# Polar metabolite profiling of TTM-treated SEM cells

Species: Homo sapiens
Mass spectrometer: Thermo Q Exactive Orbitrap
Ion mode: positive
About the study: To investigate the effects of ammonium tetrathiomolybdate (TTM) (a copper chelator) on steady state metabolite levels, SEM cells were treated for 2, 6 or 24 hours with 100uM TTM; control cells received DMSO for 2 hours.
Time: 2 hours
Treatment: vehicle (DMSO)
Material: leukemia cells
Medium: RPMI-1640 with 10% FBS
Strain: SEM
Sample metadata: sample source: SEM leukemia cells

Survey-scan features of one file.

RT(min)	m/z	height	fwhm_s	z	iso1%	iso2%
10.62	340.124	4.2e5	47	-	-	-
10.62	324.060	3.4e5	13	-	-	-
10.62	279.091	2.2e5	39	-	-	-
10.62	303.083	1.9e5	60	-	-	-
10.62	386.109	1.4e5	24	-	-	-
10.62	282.061	1.3e5	10	-	-	-
10.62	437.141	1.3e5	10	-	-	-
10.62	168.030	1.1e5	12	-	-	-
10.62	112.051	1.0e5	8	-	-	-
10.64	279.083	2.0e5	27	-	-	-
10.64	434.130	1.9e5	93	-	-	-
10.64	386.130	1.8e5	82	-	-	-
10.64	436.343	1.2e5	23	-	-	-
10.64	346.125	1.2e5	27	-	-	-
10.64	370.099	1.1e5	14	-	-	-
10.64	422.094	9.9e4	8	-	-	-
10.66	447.068	5.5e5	13	-	-	-
10.66	270.061	3.0e5	50	-	-	-
10.66	331.066	1.7e5	20	-	-	-
10.66	86.060	1.5e5	85	-	-	-
10.66	467.116	1.3e5	9	-	-	-
10.66	323.117	1.2e5	13	-	-	-
10.66	492.136	1.1e5	25	-	-	-
10.66	132.102	1.1e5	9	-	-	-
10.66	525.031	1.1e5	13	-	-	-
10.68	273.038	5.9e5	18	-	-	-
10.68	567.971	5.7e5	18	-	-	-
10.68	222.061	5.5e5	39	-	-	-
10.68	571.001	3.2e5	15	-	-	-
10.68	545.962	2.9e5	25	-	-	-
10.68	691.070	2.8e5	13	-	-	-
10.68	553.063	2.7e5	17	-	-	-
10.68	213.124	2.2e5	64	-	-	-
10.68	589.954	2.0e5	16	-	-	-
10.68	361.077	1.6e5	89	-	-	-
10.68	272.144	1.4e5	13	-	-	-
10.68	356.098	1.3e5	7	-	-	-
10.70	342.083	3.5e5	37	-	-	-
10.70	379.136	1.4e5	57	-	-	-
10.70	166.050	1.0e5	16	-	-	-
